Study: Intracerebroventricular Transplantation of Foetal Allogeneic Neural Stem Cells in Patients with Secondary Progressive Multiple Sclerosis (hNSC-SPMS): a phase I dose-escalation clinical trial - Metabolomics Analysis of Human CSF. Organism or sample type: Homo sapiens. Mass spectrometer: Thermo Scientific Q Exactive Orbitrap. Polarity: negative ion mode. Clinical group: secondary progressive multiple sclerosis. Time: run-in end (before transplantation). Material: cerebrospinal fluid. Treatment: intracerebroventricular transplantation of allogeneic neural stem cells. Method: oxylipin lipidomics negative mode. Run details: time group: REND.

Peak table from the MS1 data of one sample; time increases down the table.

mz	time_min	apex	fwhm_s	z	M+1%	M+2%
447.1611	4.23	8.7e4	2	-	-	-
291.0160	4.23	6.3e4	2	-	-	-
226.9867	4.23	4.4e4	2	-	-	-
303.9886	4.23	3.7e4	20	-	-	-
302.0227	4.23	2.6e4	3	-	-	-
367.0139	4.23	2.3e4	3	-	-	-
269.0341	4.23	2.0e4	2	-	-	-
499.0720	4.23	9.9e4	2	-	-	-
223.3752	4.23	7.0e4	5	-	-	-
349.0553	4.23	6.4e4	2	1	29	46
283.0860	4.23	6.3e4	3	-	-	-
501.0693	4.23	6.2e4	2	1	36	21
233.0280	4.23	3.8e4	2	-	-	-
222.6838	4.23	3.8e4	4	-	-	-
222.6788	4.24	6.0e4	3	-	-	-
383.2416	4.25	1.7e5	2	1	19	-
333.1364	4.25	1.7e5	4	1	13	-
323.1066	4.25	4.3e4	3	-	-	-
451.2291	4.25	3.4e4	2	-	-	-
351.2309	4.25	3.1e4	2	-	-	-
373.2129	4.25	2.9e4	2	-	-	-
243.1965	4.25	4.0e4	3	-	-	-
284.9743	4.25	3.8e4	5	-	-	-
365.1405	4.26	5.7e4	8	1	20	-
559.3853	4.26	5.5e4	4	1	39	-
313.2385	4.27	6.6e4	4	1	21	-
389.2549	4.27	2.1e4	2	-	-	-
553.1270	4.27	2.1e4	2	-	-	-
509.1003	4.27	6.8e4	2	1	41	-
463.0957	4.27	5.6e4	3	-	-	-
500.0725	4.27	4.0e4	5	-	-	-
375.0245	4.29	9.0e4	5	1	23	15
409.0220	4.29	6.2e4	2	1	25	48
377.0389	4.29	3.2e4	2	-	-	-
441.0327	4.29	2.1e4	2	-	-	-
419.0508	4.29	2.5e5	2	1	29	19
297.2436	4.29	2.4e5	3	1	21	-
527.0206	4.29	2.1e5	2	1	47	30
436.9705	4.29	5.6e4	2	1	34	23
573.0262	4.29	4.2e4	2	1	51	-
562.9974	4.29	3.0e4	2	-	-	-
404.3382	4.29	3.0e4	2	-	-	-
391.2704	4.29	2.5e4	2	-	-	-
171.1381	4.29	2.4e4	3	-	-	-
595.0084	4.29	2.4e4	2	-	-	-
358.0134	4.29	2.3e4	3	-	-	-
298.1564	4.30	1.8e5	8	-	-	-
167.0192	4.30	1.6e5	4	-	-	-
311.2229	4.30	8.6e4	2	1	18	-
195.0143	4.30	2.6e4	2	-	-	-
365.2307	4.30	2.4e4	3	-	-	-
299.2230	4.31	4.1e4	3	-	-	-
307.0471	4.31	3.3e4	2	-	-	-
485.0197	4.31	2.9e4	2	-	-	-
505.0514	4.31	2.6e4	9	1	38	-
168.0188	4.31	2.2e4	3	-	-	-
365.0347	4.31	2.1e4	2	-	-	-
321.1747	4.31	1.9e4	3	-	-	-
249.9781	4.31	3.3e4	20	-	-	-
433.0120	4.31	2.1e4	4	-	-	-
415.3179	4.33	8.7e4	2	1	20	-
363.0771	4.33	3.0e4	2	-	-	-
472.3392	4.33	2.5e4	2	-	-	-
317.0713	4.34	1.5e5	2	-	-	-
627.1645	4.34	8.8e4	2	1	49	35
269.0339	4.34	6.9e4	2	-	-	-
242.0378	4.34	5.0e4	3	-	-	-
381.0534	4.34	4.5e4	2	-	-	-
425.0536	4.34	4.3e4	5	1	28	-
525.0411	4.34	4.2e4	2	-	-	-
403.1104	4.34	4.0e4	2	-	-	-
243.0355	4.34	3.6e4	6	-	-	-
519.1028	4.34	3.6e4	2	-	-	-
416.0019	4.34	2.9e4	2	-	-	-
382.0534	4.34	2.6e4	2	-	-	-
413.0028	4.34	2.1e4	2	-	-	-
415.0038	4.34	2.1e4	2	-	-	-
389.0949	4.34	2.0e4	2	-	-	-
292.9952	4.34	2.0e4	3	-	-	-
353.0487	4.34	1.9e4	2	-	-	-
463.0591	4.35	9.6e4	3	1	39	27
459.0071	4.35	4.4e4	3	-	-	-
437.0245	4.35	2.8e4	3	-	-	-
456.3448	4.35	2.5e4	3	-	-	-
558.0171	4.35	2.3e4	3	-	-	-
527.0752	4.35	2.2e4	2	-	-	-
313.6562	4.35	5.8e4	3	1	24	-
312.4976	4.35	4.5e4	2	-	-	-
517.0461	4.35	4.4e4	3	1	45	64
318.9802	4.35	2.4e4	3	-	-	-
409.2726	4.36	1.2e5	4	1	27	30
291.1605	4.36	4.0e4	5	-	-	-
521.0825	4.37	1.7e5	3	1	44	30
300.0255	4.37	1.7e5	7	-	-	-
301.0231	4.37	1.1e5	6	-	-	-
585.0988	4.37	6.7e4	3	1	38	45
575.0700	4.37	6.0e4	2	-	-	-
448.0643	4.37	4.6e4	4	-	-	-
577.0674	4.37	3.7e4	2	-	-	-
226.0065	4.37	3.2e4	4	-	-	-
449.0611	4.37	3.2e4	3	-	-	-
785.5064	4.37	2.0e4	2	1	52	-
407.2569	4.37	1.3e5	2	-	-	-
204.9398	4.37	2.7e4	21	-	-	-
313.1644	4.37	1.9e4	2	-	-	-
165.8157	4.39	9.0e4	3	-	-	-
166.2629	4.39	1.4e5	3	-	-	-
193.0351	4.39	1.2e5	3	-	-	-
179.0189	4.39	1.1e5	3	-	-	-
233.0279	4.39	8.7e4	4	-	-	-
159.0653	4.39	8.2e4	2	-	-	-
233.0154	4.39	6.5e4	3	-	-	-
156.9799	4.39	6.4e4	3	-	-	-
101.9323	4.39	5.9e4	5	-	-	-
242.9432	4.39	4.6e4	5	-	-	-
133.9846	4.40	2.9e5	2	-	-	-
147.0293	4.40	2.9e5	2	-	-	-
137.0263	4.40	2.6e5	3	-	-	-
153.0019	4.40	2.3e5	3	-	-	-
427.0671	4.40	1.8e5	3	-	-	-
168.0189	4.40	1.6e5	3	-	-	-
357.0138	4.40	1.6e5	4	-	-	-
477.1289	4.40	1.3e5	3	-	-	-
136.9720	4.40	1.2e5	2	-	-	-
152.9670	4.40	1.0e5	3	-	-	-
212.0452	4.40	9.0e4	3	-	-	-
151.9873	4.40	8.2e4	3	-	-	-
213.0425	4.40	7.5e4	3	-	-	-
166.8111	4.40	7.4e4	3	-	-	-
487.0216	4.40	7.2e4	4	-	-	-
213.0249	4.40	6.8e4	3	-	-	-
150.4967	4.40	5.3e4	3	-	-	-
447.0815	4.40	5.2e4	3	-	-	-
132.9730	4.40	4.3e4	2	-	-	-
224.0314	4.41	1.6e5	9	-	-	-
166.7748	4.41	9.1e4	2	-	-	-
633.0371	4.41	8.1e4	3	-	-	-
164.5877	4.41	7.0e4	3	-	-	-
143.0702	4.41	6.7e4	35	-	-	-
248.9603	4.41	6.7e4	29	-	-	-
358.9932	4.41	5.4e4	3	-	-	-
267.9638	4.41	4.0e4	3	-	-	-
632.0359	4.41	1.0e5	4	-	-	-
132.9756	4.41	8.1e4	2	-	-	-
119.9606	4.41	5.9e4	3	-	-	-
323.2201	4.41	3.7e4	10	-	-	-
221.1542	4.42	2.6e5	2	-	-	-
213.1489	4.42	6.7e4	3	-	-	-
465.1105	4.42	6.4e4	3	-	-	-
315.2541	4.42	4.5e4	3	-	-	-
138.0549	4.42	3.2e4	3	-	-	-
358.0138	4.42	4.9e4	3	-	-	-
451.0222	4.42	4.5e4	2	-	-	-
121.0394	4.42	3.9e4	2	-	-	-
162.8927	4.43	6.0e4	3	-	-	-
433.0294	4.43	3.9e4	2	-	-	-
105.0444	4.43	2.8e4	2	-	-	-
327.2540	4.43	2.8e5	3	1	23	-
137.0262	4.43	1.5e5	2	-	-	-
250.1447	4.43	8.8e4	2	-	-	-
146.9820	4.43	5.4e4	3	-	-	-
658.1582	4.43	3.6e4	2	-	-	-
169.0969	4.43	3.5e4	2	-	-	-
498.0932	4.43	3.2e4	2	-	-	-
229.1806	4.43	3.0e4	1	-	-	-
315.0582	4.43	2.5e4	2	-	-	-
378.2763	4.44	6.2e4	26	-	-	-
271.2278	4.44	5.1e4	2	-	-	-
156.8939	4.44	3.6e4	3	-	-	-
303.9886	4.44	2.7e4	1	-	-	-
146.9601	4.44	2.0e4	1	-	-	-
645.0656	4.44	1.9e5	4	-	-	-
635.0370	4.44	1.1e5	2	1	46	58
164.9821	4.44	5.7e4	2	-	-	-
377.0393	4.44	3.1e4	2	-	-	-
523.0616	4.45	7.4e4	2	-	-	-
411.1575	4.45	3.5e4	2	-	-	-
525.0589	4.45	2.9e4	1	-	-	-
216.1236	4.45	2.6e4	2	-	-	-
160.9724	4.45	2.3e4	2	-	-	-
434.1352	4.47	2.0e5	2	-	-	-
287.0443	4.47	1.3e5	2	-	-	-
646.0665	4.47	1.3e5	3	-	-	-
361.0810	4.47	9.4e4	3	-	-	-
525.0524	4.47	9.3e4	3	-	-	-
199.1334	4.47	6.2e4	5	-	-	-
255.1964	4.47	4.6e4	24	-	-	-
350.9703	4.47	2.7e5	2	-	-	-
226.9864	4.47	2.1e5	2	-	-	-
503.0686	4.47	2.0e5	3	1	31	23
539.0940	4.47	2.0e5	2	-	-	-
465.0550	4.47	2.0e5	2	1	46	44
360.0830	4.47	1.7e5	2	-	-	-
301.0057	4.47	1.7e5	3	-	-	-
305.9636	4.47	1.6e5	2	-	-	-
527.0201	4.47	1.5e5	2	-	-	-
478.0893	4.47	1.4e5	2	-	-	-
491.0899	4.47	1.4e5	2	-	-	-
306.9612	4.47	1.2e5	2	-	-	-
488.1079	4.47	1.0e5	3	1	46	-
483.0593	4.47	9.9e4	3	-	-	-
171.0265	4.47	9.6e4	7	-	-	-
647.0645	4.47	9.0e4	4	-	-	-
129.0545	4.47	8.8e4	24	-	-	-
244.9971	4.47	8.2e4	3	-	-	-
569.0664	4.47	8.0e4	3	-	-	-
541.0923	4.47	7.8e4	2	-	-	-
473.0294	4.47	7.3e4	3	-	-	-
530.0034	4.47	7.3e4	3	-	-	-
431.1237	4.47	7.3e4	4	-	-	-
507.1032	4.47	7.0e4	3	-	-	-
266.9629	4.47	6.9e4	3	-	-	-
641.1075	4.47	6.8e4	3	-	-	-
505.1250	4.47	6.5e4	3	-	-	-
599.3596	4.47	5.7e4	2	-	-	-
241.0626	4.47	5.6e4	4	-	-	-
485.0544	4.47	4.3e4	4	-	-	-
560.9859	4.47	4.0e4	3	-	-	-
104.9525	4.47	2.7e4	5	-	-	-
347.0115	4.48	3.0e5	2	-	-	-
388.2706	4.48	2.6e5	3	-	-	-
388.2843	4.48	2.6e5	2	1	30	-
208.9751	4.48	2.5e5	3	-	-	-
701.2526	4.48	2.4e5	2	1	46	28
452.0720	4.48	2.3e5	3	1	24	-
689.1108	4.48	2.3e5	2	1	71	36
761.1509	4.48	2.2e5	2	1	78	72
346.0308	4.48	2.2e5	2	-	-	-
477.0931	4.48	1.9e5	3	-	-	-
274.9715	4.48	1.9e5	2	-	-	-
487.0541	4.48	1.9e5	2	-	-	-
347.0283	4.48	1.4e5	2	-	-	-
507.1390	4.48	1.4e5	3	1	40	-
417.0703	4.48	1.4e5	2	-	-	-
540.0937	4.48	1.2e5	2	-	-	-
434.1279	4.48	1.2e5	2	-	-	-
717.1048	4.48	1.2e5	2	-	-	-
583.4327	4.48	1.1e5	4	-	-	-
389.2820	4.48	1.1e5	1	-	-	-
434.1449	4.48	9.9e4	2	-	-	-
102.9554	4.48	9.7e4	5	-	-	-
718.1054	4.48	9.2e4	1	-	-	-
667.0475	4.48	8.9e4	2	-	-	-
348.0102	4.48	8.5e4	2	-	-	-
501.0512	4.48	7.5e4	3	-	-	-
131.0337	4.48	5.7e4	2	-	-	-
369.1268	4.48	5.6e4	6	-	-	-
473.1090	4.48	5.4e4	4	-	-	-
118.9256	4.48	5.1e4	3	-	-	-
463.0780	4.48	4.2e4	5	-	-	-
117.0180	4.48	3.4e4	2	-	-	-
209.9750	4.48	3.3e4	3	-	-	-
465.0921	4.48	2.3e5	3	1	30	-
379.1558	4.48	1.8e5	8	-	-	-
180.9722	4.48	1.5e5	3	-	-	-
363.0423	4.48	1.4e5	2	-	-	-
279.1636	4.48	1.4e5	3	-	-	-
433.0126	4.48	1.3e5	3	-	-	-
634.0148	4.48	1.2e5	2	-	-	-
302.9851	4.48	9.2e4	2	-	-	-
469.0432	4.48	8.8e4	3	-	-	-
240.0636	4.48	8.6e4	6	-	-	-
418.0728	4.48	6.3e4	3	-	-	-
282.9840	4.48	6.1e4	2	-	-	-
233.9238	4.48	5.7e4	1	-	-	-
128.9583	4.48	5.7e4	4	-	-	-
102.7794	4.48	4.8e4	2	-	-	-
535.1341	4.48	3.8e4	4	-	-	-
523.0616	4.50	1.5e5	2	1	34	-
353.2007	4.50	1.8e5	3	1	21	-
451.0227	4.50	6.7e4	2	1	42	-
313.1747	4.50	5.0e4	9	-	-	-
146.9819	4.50	4.7e4	20	-	-	-
313.2384	4.50	4.6e4	3	-	-	-
729.4793	4.50	3.8e4	2	-	-	-
157.0495	4.50	1.8e4	18	-	-	-
447.1446	4.51	3.5e4	2	-	-	-
377.0394	4.51	2.8e4	3	-	-	-
171.0191	4.51	2.6e4	18	-	-	-
439.1530	4.51	2.5e4	18	-	-	-
159.1017	4.51	2.4e4	19	-	-	-
410.2763	4.51	2.4e4	1	-	-	-
147.0291	4.51	2.3e4	3	-	-	-
479.0177	4.51	2.3e4	3	-	-	-
489.0014	4.51	2.3e4	2	-	-	-
447.0642	4.51	1.9e5	5	1	39	23
285.2071	4.51	2.3e4	3	-	-	-
183.0111	4.51	2.3e4	4	-	-	-
256.2362	4.51	2.1e4	18	-	-	-
409.0217	4.52	7.4e4	3	1	23	54
730.1791	4.52	4.0e4	19	1	70	-
173.0810	4.52	3.1e4	19	-	-	-
423.0455	4.52	3.1e4	3	-	-	-
571.1115	4.52	2.6e4	16	-	-	-
148.8190	4.52	2.4e4	3	-	-	-
107.0237	4.52	2.2e4	18	-	-	-
155.0703	4.52	2.2e4	3	-	-	-
538.3147	4.52	2.2e4	5	-	-	-
128.0341	4.53	2.9e4	19	-	-	-
303.9888	4.53	2.6e4	18	-	-	-
146.9223	4.53	2.5e4	18	-	-	-
588.3306	4.53	2.5e4	1	-	-	-
485.2784	4.53	2.2e4	3	-	-	-
421.2267	4.53	1.9e5	2	1	27	-
397.2262	4.53	1.1e5	2	-	-	-
441.2521	4.53	4.2e4	3	-	-	-
201.1127	4.53	2.8e4	17	-	-	-
270.2156	4.53	2.1e4	18	-	-	-
185.0812	4.53	2.0e4	18	-	-	-
243.1600	4.53	1.9e4	18	-	-	-
345.1321	4.54	5.6e4	3	-	-	-
155.0816	4.54	3.4e4	19	-	-	-
178.0978	4.54	3.3e4	19	-	-	-
112.0391	4.54	2.6e4	18	-	-	-
192.9281	4.54	2.5e4	18	-	-	-
242.9432	4.54	2.3e4	18	-	-	-
153.1023	4.54	2.3e4	18	-	-	-
182.0814	4.54	2.3e4	19	-	-	-
215.1284	4.54	2.1e4	18	-	-	-
168.1021	4.54	2.1e4	19	-	-	-
161.0446	4.54	2.0e4	18	-	-	-
789.4223	4.54	2.7e4	3	-	-	-
327.0941	4.54	2.3e4	2	-	-	-
341.2696	4.56	5.0e4	3	-	-	-
525.0399	4.56	2.8e4	4	-	-	-
612.3306	4.56	2.7e4	2	-	-	-
159.8929	4.56	4.2e4	19	-	-	-
485.0200	4.56	2.7e4	2	-	-	-
164.8946	4.56	2.6e4	18	-	-	-
619.2893	4.56	2.2e4	2	-	-	-
437.1885	4.56	1.9e4	5	-	-	-
463.2340	4.57	5.8e4	19	1	33	-
215.0093	4.57	2.9e4	18	-	-	-
179.0556	4.57	2.3e4	4	-	-	-
512.2369	4.57	2.3e4	18	-	-	-
194.0815	4.57	1.9e4	18	-	-	-
407.2570	4.58	1.7e5	2	1	25	31
116.9196	4.58	3.6e4	18	-	-	-
289.9369	4.58	2.6e4	18	-	-	-
201.0374	4.58	2.5e4	18	-	-	-
409.2727	4.58	1.2e5	2	1	24	34
130.9824	4.58	1.9e4	17	-	-	-
523.0620	4.59	4.8e4	4	-	-	-
305.1759	4.60	1.9e5	8	1	20	-
373.1630	4.60	2.5e4	8	-	-	-
573.0906	4.61	1.0e5	3	1	52	66
307.0472	4.61	3.2e4	4	-	-	-
411.1577	4.61	3.2e4	18	-	-	-
503.2862	4.61	3.2e4	3	-	-	-
133.0395	4.61	2.4e4	18	-	-	-
291.0162	4.61	2.2e4	3	-	-	-
127.0388	4.61	2.0e4	16	-	-	-
156.8939	4.61	3.8e4	19	-	-	-
134.0348	4.61	2.5e4	19	-	-	-
223.3753	4.61	2.4e4	4	-	-	-
199.1697	4.61	2.3e4	4	-	-	-
222.6791	4.61	2.2e4	6	-	-	-
315.0580	4.62	2.8e5	3	-	-	-
588.3310	4.62	1.1e5	2	1	32	-
300.0432	4.62	7.6e4	3	-	-	-
316.0569	4.62	5.5e4	3	-	-	-
425.0712	4.62	4.2e4	3	1	36	-
317.0543	4.62	3.8e4	3	-	-	-
301.0406	4.62	3.4e4	2	-	-	-
424.0745	4.62	2.7e4	3	-	-	-
132.9222	4.62	2.2e4	19	-	-	-
365.0344	4.62	2.1e4	2	-	-	-
164.8206	4.62	2.0e4	8	-	-	-
243.1964	4.63	9.1e4	3	1	17	-
524.2782	4.63	4.8e4	2	1	27	-
479.0176	4.63	3.4e4	2	-	-	-
434.0118	4.63	1.9e4	6	-	-	-
164.9264	4.63	2.5e4	19	-	-	-
635.0372	4.64	2.9e5	2	1	53	75
645.0660	4.64	2.1e5	2	1	49	40
667.0483	4.64	1.2e5	2	1	49	32
418.9584	4.64	1.0e5	2	1	38	20
689.0925	4.64	5.4e4	3	1	55	41
576.9971	4.64	4.3e4	2	1	42	-
713.0530	4.64	2.9e4	2	1	60	36
683.0922	4.64	2.6e4	2	-	-	-
205.1592	4.65	7.7e4	2	-	-	-
759.0434	4.65	5.6e4	2	1	66	50
283.2644	4.65	4.5e4	18	1	22	-
581.0494	4.65	2.5e4	4	1	60	-
662.0561	4.65	2.5e4	2	1	46	-
138.0549	4.65	2.7e4	19	-	-	-
564.3574	4.65	2.2e4	4	-	-	-
249.9780	4.66	2.6e4	18	-	-	-
499.0720	4.66	2.3e4	5	-	-	-
564.3309	4.67	6.8e4	2	1	27	-
403.0920	4.67	5.2e4	3	-	-	-
449.0978	4.67	2.3e4	2	-	-	-
583.1194	4.67	1.6e5	2	1	50	32
241.0388	4.67	1.4e5	3	-	-	-
379.1890	4.67	4.2e4	3	-	-	-
323.1901	4.67	3.7e4	3	-	-	-
537.1142	4.67	2.8e4	2	-	-	-
399.2752	4.68	4.1e4	3	-	-	-
627.1460	4.68	2.1e4	2	-	-	-
